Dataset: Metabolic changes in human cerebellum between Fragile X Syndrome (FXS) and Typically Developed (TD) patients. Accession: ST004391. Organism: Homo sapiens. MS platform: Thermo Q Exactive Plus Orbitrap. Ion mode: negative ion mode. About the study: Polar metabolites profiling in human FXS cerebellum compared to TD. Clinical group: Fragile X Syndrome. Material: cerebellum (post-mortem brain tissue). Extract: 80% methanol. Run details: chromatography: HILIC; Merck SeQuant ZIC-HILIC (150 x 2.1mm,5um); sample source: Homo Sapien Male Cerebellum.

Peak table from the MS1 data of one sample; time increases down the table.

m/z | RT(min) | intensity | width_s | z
152.001 | 3.85 | 7.8e4 | 12 | -
116.923 | 3.87 | 2.6e4 | 15 | -
931.997 | 3.87 | 1.8e4 | 7 | -
137.891 | 3.87 | 1.6e4 | 18 | -
97.028 | 3.90 | 3.7e4 | 12 | -
133.065 | 3.90 | 2.1e4 | 12 | -
144.066 | 3.90 | 1.8e4 | 6 | -
124.000 | 3.90 | 1.8e4 | 15 | -
217.853 | 3.92 | 2.6e4 | 21 | -
917.982 | 3.94 | 2.6e4 | 9 | -
106.917 | 3.94 | 1.9e4 | 31 | -
152.071 | 3.94 | 1.7e4 | 12 | -
92.928 | 3.97 | 4.7e4 | 111 | -
155.070 | 3.97 | 2.4e4 | 18 | -
136.051 | 3.99 | 1.0e5 | 10 | -
228.088 | 3.99 | 3.1e4 | 4 | -
225.089 | 3.99 | 2.7e4 | 3 | -
152.045 | 3.99 | 2.1e4 | 6 | -
150.030 | 3.99 | 2.1e4 | 6 | -
139.050 | 3.99 | 2.0e4 | 6 | -
172.105 | 3.99 | 2.0e4 | 34 | -
242.104 | 3.99 | 1.9e4 | 4 | -
219.992 | 3.99 | 1.9e4 | 12 | -
127.050 | 3.99 | 1.8e4 | 7 | -
126.055 | 3.99 | 1.7e4 | 21 | -
255.100 | 3.99 | 1.6e4 | 7 | -
224.093 | 3.99 | 1.6e4 | 6 | -
199.097 | 4.02 | 1.8e4 | 16 | -
107.925 | 4.02 | 1.6e4 | 12 | -
90.922 | 4.04 | 1.1e5 | 54 | -
141.055 | 4.04 | 1.8e4 | 13 | -
167.053 | 4.04 | 1.6e4 | 15 | -
116.932 | 4.07 | 2.2e4 | 6 | -
194.876 | 4.07 | 2.0e4 | 25 | -
252.088 | 4.07 | 1.6e4 | 17 | -
116.923 | 4.09 | 2.4e4 | 9 | -
74.989 | 4.09 | 1.7e4 | 16 | -
931.997 | 4.11 | 2.1e4 | 13 | -
91.029 | 4.14 | 1.5e5 | 6 | -
82.028 | 4.14 | 1.4e5 | 6 | -
75.007 | 4.14 | 1.4e5 | 44 | -
134.035 | 4.14 | 1.3e5 | 6 | -
92.024 | 4.14 | 1.3e5 | 6 | -
163.061 | 4.14 | 1.2e5 | 6 | -
120.056 | 4.14 | 1.2e5 | 15 | -
157.051 | 4.14 | 1.0e5 | 6 | -
131.035 | 4.14 | 1.0e5 | 7 | -
159.066 | 4.14 | 9.1e4 | 7 | -
122.035 | 4.14 | 9.0e4 | 6 | -
186.078 | 4.14 | 8.4e4 | 6 | -
130.040 | 4.14 | 8.3e4 | 9 | -
138.066 | 4.14 | 8.1e4 | 6 | -
177.077 | 4.14 | 7.3e4 | 6 | -
107.024 | 4.14 | 7.1e4 | 6 | -
133.051 | 4.14 | 6.6e4 | 9 | -
114.018 | 4.14 | 6.6e4 | 7 | -
175.062 | 4.14 | 6.6e4 | 9 | -
95.024 | 4.14 | 6.1e4 | 6 | -
162.066 | 4.14 | 6.1e4 | 6 | -
147.067 | 4.14 | 5.9e4 | 6 | -
146.071 | 4.14 | 5.1e4 | 6 | -
187.062 | 4.14 | 5.0e4 | 9 | -
149.046 | 4.14 | 4.5e4 | 6 | -
144.056 | 4.14 | 4.2e4 | 7 | -
100.039 | 4.14 | 3.5e4 | 32 | -
225.089 | 4.14 | 3.3e4 | 4 | -
123.019 | 4.14 | 3.3e4 | 18 | -
190.073 | 4.14 | 3.3e4 | 9 | -
164.046 | 4.14 | 3.2e4 | 6 | -
166.061 | 4.14 | 2.6e4 | 13 | -
135.055 | 4.14 | 2.4e4 | 6 | -
191.093 | 4.14 | 2.1e4 | 7 | -
183.066 | 4.14 | 2.0e4 | 12 | -
229.084 | 4.14 | 2.0e4 | 3 | -
183.102 | 4.14 | 1.9e4 | 19 | -
154.883 | 4.14 | 1.6e4 | 6 | -
230.104 | 4.14 | 1.6e4 | 6 | -
239.105 | 4.14 | 1.8e4 | 6 | -
150.066 | 4.16 | 1.0e5 | 7 | -
115.039 | 4.16 | 9.5e4 | 75 | -
200.173 | 4.16 | 2.5e4 | 12 | -
96.055 | 4.16 | 2.3e4 | 6 | -
103.039 | 4.19 | 1.2e5 | 16 | -
99.007 | 4.19 | 1.7e4 | 23 | -
151.039 | 4.21 | 2.2e4 | 16 | -
144.915 | 4.21 | 1.9e4 | 6 | -
155.070 | 4.21 | 1.7e4 | 7 | -
97.028 | 4.24 | 2.9e4 | 15 | -
249.063 | 4.24 | 2.5e4 | 12 | -
152.071 | 4.24 | 2.3e4 | 7 | -
146.060 | 4.24 | 2.0e4 | 16 | -
192.911 | 4.26 | 2.1e4 | 25 | -
141.055 | 4.26 | 1.9e4 | 15 | -
91.029 | 4.29 | 1.5e5 | 9 | -
136.051 | 4.29 | 1.1e5 | 7 | -
131.035 | 4.29 | 8.4e4 | 6 | -
122.035 | 4.29 | 6.3e4 | 10 | -
108.019 | 4.29 | 5.4e4 | 7 | -
134.071 | 4.29 | 3.4e4 | 7 | -
116.070 | 4.29 | 3.0e4 | 60 | -
